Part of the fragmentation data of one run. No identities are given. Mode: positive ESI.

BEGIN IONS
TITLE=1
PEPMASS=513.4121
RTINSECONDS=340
123.0532 50
155.0961 50
384.2380 100
505.3716 100
END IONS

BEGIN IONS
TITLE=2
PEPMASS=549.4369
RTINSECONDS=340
487.2389 33
540.8976 84
540.9108 100
END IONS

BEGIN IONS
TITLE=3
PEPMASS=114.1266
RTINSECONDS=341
55.0310 32
57.9360 32
57.9468 32
69.0167 32
69.0684 32
69.0755 32
70.0689 32
71.0611 32
72.0471 32
72.0891 32
77.0393 32
79.0552 32
96.0829 100
96.0926 32
97.0395 32
97.0770 32
114.1261 64
END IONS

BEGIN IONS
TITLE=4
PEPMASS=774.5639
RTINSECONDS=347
184.0703 11
756.5123 17
756.5473 38
756.5629 28
774.5531 78
774.5610 96
774.5728 100
END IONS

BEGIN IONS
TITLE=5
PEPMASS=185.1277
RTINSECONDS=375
69.0731 14
84.0809 28
84.0835 44
107.0749 28
125.0247 28
170.0921 28
185.1280 100
END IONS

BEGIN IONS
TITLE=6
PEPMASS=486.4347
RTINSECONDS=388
59.0640 17
486.4335 83
486.4397 100
END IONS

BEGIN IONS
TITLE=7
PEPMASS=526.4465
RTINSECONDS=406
464.9392 20
509.3977 51
509.4073 39
526.4454 100
END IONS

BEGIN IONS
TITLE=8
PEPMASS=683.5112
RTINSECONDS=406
683.1558 9
683.3146 9
683.3959 9
683.4365 22
683.4476 18
683.4586 18
683.4697 13
683.4808 22
683.4882 31
683.4956 100
683.5140 83
683.5251 78
683.8318 9
683.9130 9
683.9907 13
END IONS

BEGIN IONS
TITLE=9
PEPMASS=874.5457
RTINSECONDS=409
597.4737 45
597.4806 50
597.4910 30
597.4979 34
857.5018 40
857.5101 20
857.5225 40
874.5364 100
874.5448 100
874.5573 45
END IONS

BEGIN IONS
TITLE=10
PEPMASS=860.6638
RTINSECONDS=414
341.3521 6
798.9465 12
860.6659 100
END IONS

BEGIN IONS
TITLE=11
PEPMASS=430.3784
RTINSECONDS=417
59.0599 7
71.0849 7
301.0561 7
304.0347 7
310.1502 7
333.1086 7
342.0122 7
345.0237 7
368.9798 7
413.2705 13
430.3789 100
430.3848 93
END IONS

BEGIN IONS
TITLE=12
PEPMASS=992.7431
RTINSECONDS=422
483.3542 7
894.5620 23
992.7397 100
992.7531 68
END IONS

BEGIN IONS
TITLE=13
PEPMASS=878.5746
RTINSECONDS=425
184.0702 10
878.5724 100
878.5850 90
END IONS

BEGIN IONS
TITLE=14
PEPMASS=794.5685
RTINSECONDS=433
173.1329 6
184.0662 6
689.0981 6
698.5361 6
719.3505 6
731.4553 6
732.7703 6
733.1375 6
734.7031 6
734.8409 6
794.5692 100
END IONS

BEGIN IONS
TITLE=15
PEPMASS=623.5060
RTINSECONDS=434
221.0831 7
623.4987 86
623.5057 100
END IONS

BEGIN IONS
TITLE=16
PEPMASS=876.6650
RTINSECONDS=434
599.5074 14
876.6571 100
876.6697 65
876.6780 65
END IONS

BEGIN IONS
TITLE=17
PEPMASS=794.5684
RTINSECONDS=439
706.3113 5
730.8111 5
731.4796 5
732.3856 5
750.5018 5
751.0632 5
751.1406 5
779.5087 11
794.5628 100
794.5748 87
END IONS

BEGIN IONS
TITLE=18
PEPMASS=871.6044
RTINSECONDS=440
54.0729 1
184.0721 4
871.5954 100
871.6121 81
END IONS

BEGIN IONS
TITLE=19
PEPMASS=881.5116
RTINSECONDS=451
184.0704 4
881.5051 100
881.5135 72
END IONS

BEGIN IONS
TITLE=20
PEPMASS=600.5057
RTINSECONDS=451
193.1213 3
313.2834 6
314.2770 6
505.1617 3
537.9178 3
542.3968 3
548.2267 3
560.6791 3
600.5050 100
600.5120 56
END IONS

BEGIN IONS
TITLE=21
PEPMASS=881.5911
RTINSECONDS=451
821.5099 17
881.5849 100
881.5975 75
END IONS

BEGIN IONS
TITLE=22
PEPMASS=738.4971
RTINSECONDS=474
60.0653 4
682.4591 8
738.4866 58
738.4981 100
END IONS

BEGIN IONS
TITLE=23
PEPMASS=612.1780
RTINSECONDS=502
221.0854 7
610.5940 7
612.1731 37
612.1871 100
END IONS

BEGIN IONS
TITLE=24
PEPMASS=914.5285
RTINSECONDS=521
526.8364 4
829.5381 8
870.5473 13
914.5188 100
914.5273 82
914.5359 79
END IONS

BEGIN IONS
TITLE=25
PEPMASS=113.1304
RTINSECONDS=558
55.0699 50
56.0525 50
67.0647 50
69.0356 50
69.0544 50
70.0678 50
83.0632 50
84.0693 50
84.0784 50
84.0913 100
84.9929 50
END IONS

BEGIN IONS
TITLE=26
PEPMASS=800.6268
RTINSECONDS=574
742.5401 38
742.5517 49
742.5594 94
742.5709 71
742.5825 82
742.5940 77
784.5762 38
784.5842 49
800.6182 88
800.6262 100
800.6381 61
END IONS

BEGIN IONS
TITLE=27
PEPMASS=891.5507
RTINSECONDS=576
96.0872 4
705.5816 14
847.5490 9
869.5314 9
891.5462 69
891.5546 100
END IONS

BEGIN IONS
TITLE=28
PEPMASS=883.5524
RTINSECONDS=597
788.5771 8
825.5949 16
825.6193 19
825.6274 16
883.5513 100
END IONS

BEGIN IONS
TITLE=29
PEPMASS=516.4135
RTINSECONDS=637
143.0182 14
144.0169 9
329.2180 14
330.2057 14
330.2237 14
458.2992 9
511.7781 4
514.8063 4
516.4104 100
516.4200 77
END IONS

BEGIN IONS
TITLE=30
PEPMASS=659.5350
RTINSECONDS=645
340.2869 17
340.2947 17
359.2577 11
360.2519 11
624.5150 11
642.5160 17
659.5349 100
END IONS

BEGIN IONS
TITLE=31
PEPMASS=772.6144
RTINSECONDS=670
184.0705 3
772.6069 100
772.6147 71
END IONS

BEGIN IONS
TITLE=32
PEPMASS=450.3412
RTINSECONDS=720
58.8874 5
58.8928 5
59.0621 33
59.0708 14
346.0186 5
349.2325 5
367.1686 5
391.0582 5
405.9895 5
406.0550 5
415.3377 9
450.3368 100
450.3458 100
END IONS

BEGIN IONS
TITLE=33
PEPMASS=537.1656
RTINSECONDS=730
281.0404 4
282.0432 4
298.0895 4
520.1418 12
537.1638 100
537.1703 51
END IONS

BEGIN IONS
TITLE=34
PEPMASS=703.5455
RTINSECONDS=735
703.4883 25
703.5033 50
703.5145 50
703.5258 45
703.5333 100
703.5408 60
703.5520 65
703.5595 55
703.5895 20
703.7469 5
703.7994 5
703.8593 5
703.9118 5
703.9718 5
703.9980 10
704.0055 20
END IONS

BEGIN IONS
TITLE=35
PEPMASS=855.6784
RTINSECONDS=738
796.6218 25
797.5832 19
797.5952 50
797.6111 94
797.6191 82
797.6311 100
797.6470 69
855.6803 87
END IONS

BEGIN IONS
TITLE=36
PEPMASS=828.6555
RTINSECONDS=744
770.5746 28
770.5864 40
770.5942 48
770.6060 60
770.6257 28
828.6444 70
828.6607 100
END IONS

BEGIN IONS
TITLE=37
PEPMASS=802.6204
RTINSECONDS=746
184.0645 3
744.5782 3
755.5754 3
758.8101 3
771.7042 3
780.8764 3
791.1278 3
802.6184 100
802.6264 88
END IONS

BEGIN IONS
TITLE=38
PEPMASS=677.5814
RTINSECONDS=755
58.8873 4
59.0599 14
59.0642 14
571.3539 4
596.1494 4
601.5154 4
614.7903 4
618.3372 4
619.4866 4
619.5605 4
677.5815 100
677.5888 54
END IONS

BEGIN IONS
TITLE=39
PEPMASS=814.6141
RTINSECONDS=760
178.1253 3
814.6119 60
814.6240 100
END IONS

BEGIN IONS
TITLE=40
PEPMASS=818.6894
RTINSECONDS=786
760.6246 89
760.6324 89
760.6402 97
760.6480 95
760.6597 100
818.6848 100
818.6929 75
818.7010 67
END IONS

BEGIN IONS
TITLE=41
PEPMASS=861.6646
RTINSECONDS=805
177.1024 7
441.2889 15
858.9846 15
861.6534 100
861.6700 91
END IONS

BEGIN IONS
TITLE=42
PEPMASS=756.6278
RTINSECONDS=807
576.5474 15
594.5991 15
615.5800 15
738.5920 15
738.6035 31
738.6188 38
738.6381 31
756.6172 100
756.6250 85
756.6367 92
END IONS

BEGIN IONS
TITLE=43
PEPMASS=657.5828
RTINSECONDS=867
412.3409 11
439.3835 11
657.5789 99
657.5861 100
END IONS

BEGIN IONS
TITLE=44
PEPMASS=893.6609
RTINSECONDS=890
893.5381 10
893.5931 10
893.6142 18
893.6353 51
893.6437 84
893.6606 100
893.6733 54
893.6818 71
893.7029 43
893.7240 46
893.7451 33
893.7535 14
893.7831 8
893.8043 6
END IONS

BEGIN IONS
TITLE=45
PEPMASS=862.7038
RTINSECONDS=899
862.5305 12
862.5886 12
862.6052 16
862.6177 12
862.6260 16
862.6384 20
862.6467 32
862.6550 44
862.6757 77
862.6840 41
862.6923 52
862.7006 100
862.7131 57
862.7214 56
862.7297 48
862.7421 63
862.7504 32
862.7670 16
END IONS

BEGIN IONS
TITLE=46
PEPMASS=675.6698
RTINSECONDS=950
369.3434 65
369.3516 65
369.3597 61
369.3679 25
675.6639 79
675.6712 100
END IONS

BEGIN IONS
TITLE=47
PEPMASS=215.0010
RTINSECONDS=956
59.0621 34
59.0686 28
156.9455 16
156.9544 28
157.0234 22
173.1221 16
173.1332 22
214.9979 77
215.0020 100
END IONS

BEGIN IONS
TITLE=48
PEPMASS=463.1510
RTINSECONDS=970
179.0296 37
342.0099 28
430.0744 28
430.0949 54
446.1051 37
446.1140 73
446.1200 91
446.1289 82
463.1555 100
END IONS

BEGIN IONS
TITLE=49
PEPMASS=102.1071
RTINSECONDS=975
58.0673 20
60.0477 93
60.0838 100
72.0831 13
74.0954 31
74.1003 48
END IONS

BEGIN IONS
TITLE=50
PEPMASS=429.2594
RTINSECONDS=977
59.0620 18
429.2538 81
429.2626 100
END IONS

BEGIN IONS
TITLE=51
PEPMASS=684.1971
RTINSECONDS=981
667.1631 6
684.1891 78
684.1965 100
END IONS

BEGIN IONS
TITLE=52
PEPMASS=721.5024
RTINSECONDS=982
721.3624 28
721.3775 28
721.3889 45
721.4041 22
721.4686 28
721.4762 45
721.4838 55
721.4914 100
721.5027 89
721.5142 61
721.5217 66
721.5559 16
721.6090 11
721.6925 11
721.7305 11
721.8823 11
721.9279 16
END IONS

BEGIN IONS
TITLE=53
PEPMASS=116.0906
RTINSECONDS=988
72.0854 5
74.0990 100
END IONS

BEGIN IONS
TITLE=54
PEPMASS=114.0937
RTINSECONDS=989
55.0194 7
55.0635 7
57.9371 7
58.0640 7
68.0529 7
69.0331 7
69.0707 7
70.0677 7
71.0646 7
71.0849 7
72.0459 7
96.0828 14
114.0898 100
114.0913 93
114.0928 86
114.0943 57
114.0958 72
114.0973 28
END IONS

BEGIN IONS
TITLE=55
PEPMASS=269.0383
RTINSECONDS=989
104.9915 40
186.9877 53
186.9935 100
187.0283 26
251.9660 40
251.9727 40
END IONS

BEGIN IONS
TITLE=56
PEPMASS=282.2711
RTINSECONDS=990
151.0352 100
152.0336 100
197.1652 67
207.0875 67
208.0932 67
240.1101 67
265.2522 100
END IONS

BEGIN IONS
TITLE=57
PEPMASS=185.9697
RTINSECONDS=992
125.9535 13
127.0835 17
127.0914 17
143.9608 35
143.9642 26
157.9753 17
167.9629 35
185.9668 61
185.9726 100
END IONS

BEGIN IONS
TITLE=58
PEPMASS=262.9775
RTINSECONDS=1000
81.0422 10
104.9886 10
104.9915 20
132.1375 20
262.9769 70
262.9814 100
END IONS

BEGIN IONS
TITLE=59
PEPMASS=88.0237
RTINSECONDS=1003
88.1105 16
88.1118 50
88.1132 100
88.1145 77
88.1158 26
END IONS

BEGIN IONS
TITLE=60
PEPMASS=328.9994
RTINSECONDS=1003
98.9836 51
174.9896 84
176.9895 51
246.9560 51
250.9934 51
251.0024 67
252.9963 100
270.1412 51
END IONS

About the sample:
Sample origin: Homo sapiens
Preparation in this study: Plasma lipid extraction; UPLC (ACQUITY H-Class) coupled to TripleTOF 5600 mass spectrometer.
Material: plasma
Title: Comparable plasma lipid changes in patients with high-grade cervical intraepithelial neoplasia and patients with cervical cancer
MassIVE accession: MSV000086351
